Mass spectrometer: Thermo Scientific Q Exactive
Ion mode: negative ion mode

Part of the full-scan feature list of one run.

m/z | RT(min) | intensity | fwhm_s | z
674.948 | 16.79 | 5.3e5 | 9 | -
128.005 | 16.79 | 2.1e5 | 3 | -
626.943 | 16.79 | 2.0e5 | 2 | -
111.020 | 16.79 | 1.7e5 | 3 | -
225.994 | 16.79 | 5.3e5 | 8 | -
265.075 | 16.79 | 3.2e5 | 5 | -
99.038 | 16.79 | 2.3e5 | 25 | -
422.968 | 16.79 | 2.1e5 | 3 | -
786.921 | 16.79 | 2.0e5 | 6 | -
140.009 | 16.79 | 1.9e5 | 3 | -
530.945 | 16.79 | 1.8e5 | 3 | -
516.951 | 16.80 | 8.1e5 | 14 | -
424.982 | 16.80 | 2.0e5 | 7 | -
583.981 | 16.80 | 2.0e5 | 2 | -
171.102 | 16.80 | 1.8e5 | 2 | -
491.952 | 16.80 | 1.8e5 | 3 | -
140.799 | 16.80 | 1.5e5 | 2 | -
181.087 | 16.80 | 2.7e5 | 14 | -
483.965 | 16.80 | 2.5e5 | 5 | -
612.948 | 16.80 | 2.0e5 | 5 | -
692.937 | 16.80 | 2.0e5 | 5 | -
422.993 | 16.80 | 1.6e5 | 2 | -
328.000 | 16.81 | 2.1e5 | 5 | -
180.932 | 16.81 | 2.5e5 | 18 | -
171.027 | 16.81 | 2.3e5 | 3 | -
262.877 | 16.81 | 2.1e5 | 15 | -
614.958 | 16.81 | 1.9e5 | 3 | -
183.013 | 16.82 | 4.3e5 | 13 | -
180.930 | 16.82 | 2.5e5 | 20 | -
509.967 | 16.82 | 2.4e5 | 10 | -
677.955 | 16.82 | 2.1e5 | 3 | -
470.925 | 16.82 | 1.8e5 | 9 | -
554.013 | 16.82 | 3.5e5 | 6 | -
811.948 | 16.82 | 2.8e5 | 2 | -
321.992 | 16.82 | 1.3e5 | 14 | -
632.952 | 16.83 | 4.9e5 | 16 | -
643.950 | 16.83 | 2.3e5 | 2 | -
647.943 | 16.83 | 2.0e5 | 2 | -
447.967 | 16.83 | 1.7e5 | 3 | -
494.969 | 16.83 | 6.2e5 | 17 | -
587.474 | 16.83 | 3.5e5 | 2 | -
330.989 | 16.83 | 2.6e5 | 2 | -
602.949 | 16.83 | 2.6e5 | 14 | -
142.012 | 16.84 | 8.9e5 | 18 | -
412.991 | 16.84 | 4.0e5 | 5 | -
166.993 | 16.84 | 3.2e5 | 10 | -
698.994 | 16.84 | 2.4e5 | 2 | -
599.955 | 16.84 | 2.3e5 | 1 | -
565.940 | 16.84 | 2.2e5 | 9 | -
561.946 | 16.84 | 2.2e5 | 4 | -
472.037 | 16.84 | 1.9e5 | 9 | -
97.027 | 16.84 | 3.2e5 | 3 | -
82.003 | 16.85 | 6.2e5 | 6 | -
141.054 | 16.85 | 2.9e5 | 5 | -
532.926 | 16.85 | 2.6e5 | 2 | -
655.959 | 16.85 | 2.1e5 | 6 | -
766.952 | 16.85 | 1.8e5 | 3 | -
570.961 | 16.85 | 2.6e5 | 2 | -
884.956 | 16.85 | 2.5e5 | 4 | -
729.945 | 16.85 | 2.4e5 | 4 | -
778.934 | 16.86 | 4.6e5 | 12 | -
628.965 | 16.86 | 3.3e5 | 2 | -
720.950 | 16.86 | 2.8e5 | 5 | -
758.932 | 16.86 | 1.8e5 | 2 | -
280.978 | 16.86 | 1.4e5 | 6 | -
537.016 | 16.86 | 1.2e5 | 2 | -
329.987 | 16.86 | 9.2e5 | 23 | -
876.968 | 16.86 | 2.5e5 | 3 | -
410.003 | 16.86 | 2.5e5 | 3 | -
345.220 | 16.86 | 1.9e5 | 9 | -
598.954 | 16.87 | 9.8e5 | 24 | -
553.960 | 16.87 | 5.5e5 | 9 | -
631.968 | 16.87 | 3.4e5 | 3 | -
583.481 | 16.87 | 3.2e5 | 2 | -
573.956 | 16.87 | 2.6e5 | 4 | -
248.996 | 16.87 | 2.1e5 | 4 | -
594.961 | 16.87 | 6.5e5 | 14 | -
665.483 | 16.87 | 3.9e5 | 2 | -
714.955 | 16.87 | 3.5e5 | 4 | -
542.967 | 16.87 | 2.7e5 | 2 | -
480.968 | 16.87 | 2.5e5 | 2 | -
688.973 | 16.87 | 2.4e5 | 2 | -
881.970 | 16.87 | 2.0e5 | 4 | -
106.041 | 16.88 | 9.1e5 | 4 | -
468.945 | 16.88 | 5.2e5 | 20 | -
390.000 | 16.88 | 4.3e5 | 3 | -
686.518 | 16.88 | 3.4e5 | 2 | -
807.954 | 16.88 | 2.7e5 | 2 | -
262.874 | 16.88 | 2.2e5 | 17 | -
344.807 | 16.88 | 2.0e5 | 10 | -
550.949 | 16.88 | 4.7e5 | 26 | -
83.025 | 16.88 | 4.6e5 | 3 | -
860.936 | 16.88 | 4.4e5 | 7 | -
512.958 | 16.88 | 4.2e5 | 5 | -
520.973 | 16.88 | 3.7e5 | 8 | -
794.965 | 16.88 | 3.3e5 | 3 | -
554.460 | 16.88 | 2.6e5 | 3 | -
140.009 | 16.88 | 1.8e5 | 2 | -
688.944 | 16.89 | 4.7e5 | 20 | -
681.958 | 16.89 | 3.7e5 | 4 | -
838.955 | 16.89 | 3.0e5 | 4 | -
817.008 | 16.89 | 2.9e5 | 1 | -
524.966 | 16.89 | 2.7e5 | 5 | -
542.479 | 16.89 | 2.7e5 | 8 | -
729.976 | 16.89 | 2.1e5 | 3 | -
687.019 | 16.89 | 1.3e5 | 3 | -
344.812 | 16.89 | 1.2e5 | 10 | -
653.002 | 16.89 | 4.1e5 | 2 | -
614.959 | 16.89 | 2.6e5 | 6 | -
624.972 | 16.89 | 2.5e5 | 5 | -
759.467 | 16.89 | 2.5e5 | 2 | -
85.029 | 16.89 | 1.4e5 | 3 | -
82.003 | 16.90 | 4.6e5 | 2 | -
591.969 | 16.90 | 4.2e5 | 7 | -
616.996 | 16.90 | 3.2e5 | 3 | -
592.969 | 16.90 | 3.0e5 | 2 | -
821.501 | 16.90 | 2.6e5 | 3 | -
113.993 | 16.90 | 2.3e5 | 5 | -
628.975 | 16.90 | 2.3e5 | 2 | -
305.198 | 16.90 | 9.4e5 | 8 | -
576.972 | 16.90 | 8.1e5 | 18 | -
486.982 | 16.90 | 4.6e5 | 23 | -
635.962 | 16.91 | 7.2e5 | 17 | -
650.987 | 16.91 | 6.5e5 | 23 | -
140.982 | 16.91 | 3.4e5 | 12 | -
525.998 | 16.91 | 3.1e5 | 3 | -
677.957 | 16.91 | 3.0e5 | 2 | -
573.955 | 16.91 | 2.6e5 | 1 | -
818.926 | 16.91 | 1.2e5 | 4 | -
614.929 | 16.91 | 2.4e5 | 2 | -
294.960 | 16.91 | 1.3e5 | 4 | -
792.974 | 16.91 | 1.3e5 | 2 | -
570.958 | 16.92 | 2.4e5 | 3 | -
345.224 | 16.92 | 1.2e5 | 5 | -
712.962 | 16.92 | 4.9e5 | 20 | -
451.987 | 16.92 | 4.5e5 | 3 | -
554.490 | 16.92 | 3.9e5 | 5 | -
471.984 | 16.92 | 3.8e5 | 5 | -
729.945 | 16.92 | 3.5e5 | 2 | -
647.971 | 16.92 | 3.3e5 | 3 | -
636.993 | 16.92 | 2.9e5 | 9 | -
430.984 | 16.92 | 2.8e5 | 7 | -
644.974 | 16.92 | 2.6e5 | 1 | -
704.919 | 16.92 | 2.2e5 | 3 | -
422.968 | 16.92 | 1.3e5 | 3 | -
513.487 | 16.93 | 4.4e5 | 2 | -
714.955 | 16.93 | 4.0e5 | 2 | -
595.462 | 16.93 | 3.3e5 | 1 | -
636.463 | 16.93 | 3.2e5 | 5 | -
677.465 | 16.93 | 3.6e5 | 3 | -
811.949 | 16.93 | 3.1e5 | 6 | -
198.975 | 16.93 | 2.3e5 | 3 | -
764.026 | 16.94 | 2.7e5 | 2 | -
179.976 | 16.94 | 2.4e5 | 4 | -
140.009 | 16.94 | 2.2e5 | 4 | -
463.969 | 16.94 | 6.0e5 | 3 | -
837.977 | 16.94 | 4.3e5 | 3 | -
390.000 | 16.94 | 3.8e5 | 6 | -
643.978 | 16.94 | 3.7e5 | 4 | -
665.984 | 16.94 | 3.7e5 | 2 | -
374.005 | 16.94 | 3.0e5 | 2 | -
469.349 | 16.94 | 2.3e5 | 3 | -
900.930 | 16.94 | 1.4e5 | 5 | -
619.020 | 16.94 | 1.3e5 | 4 | -
676.992 | 16.94 | 1.3e5 | 6 | -
120.020 | 16.94 | 1.2e5 | 2 | -
606.970 | 16.95 | 4.1e5 | 3 | -
546.473 | 16.95 | 3.8e5 | 5 | -
534.981 | 16.95 | 3.6e5 | 3 | -
369.980 | 16.95 | 2.9e5 | 2 | -
424.982 | 16.95 | 2.3e5 | 6 | -
576.484 | 16.95 | 1.4e5 | 2 | -
853.451 | 16.95 | 1.3e5 | 2 | -
242.965 | 16.95 | 1.2e5 | 3 | -
116.929 | 16.95 | 1.2e5 | 4 | -
565.968 | 16.95 | 4.3e5 | 5 | -
759.961 | 16.95 | 3.5e5 | 3 | -
628.964 | 16.95 | 1.9e5 | 2 | -
796.960 | 16.96 | 3.2e5 | 1 | -
812.449 | 16.96 | 2.5e5 | 2 | -
468.698 | 16.96 | 2.4e5 | 5 | -
203.032 | 16.96 | 2.2e5 | 2 | -
304.848 | 16.97 | 9.1e5 | 13 | -
792.483 | 16.97 | 5.4e5 | 2 | -
295.089 | 16.97 | 4.9e5 | 11 | -
346.010 | 16.97 | 2.3e5 | 22 | -
894.451 | 16.97 | 1.5e5 | 2 | -
911.491 | 16.97 | 1.4e5 | 2 | -
264.008 | 16.97 | 2.9e5 | 4 | -
850.522 | 16.97 | 2.6e5 | 2 | -
469.354 | 16.97 | 2.3e5 | 8 | -
882.472 | 16.98 | 4.1e5 | 1 | -
362.987 | 16.98 | 3.5e5 | 2 | -
747.986 | 16.98 | 3.5e5 | 3 | -
723.024 | 16.98 | 3.1e5 | 6 | -
537.016 | 16.98 | 3.1e5 | 2 | -
480.968 | 16.98 | 2.7e5 | 3 | -
557.952 | 16.98 | 2.4e5 | 3 | -
804.463 | 16.98 | 2.4e5 | 4 | -
876.969 | 16.98 | 1.3e5 | 3 | -
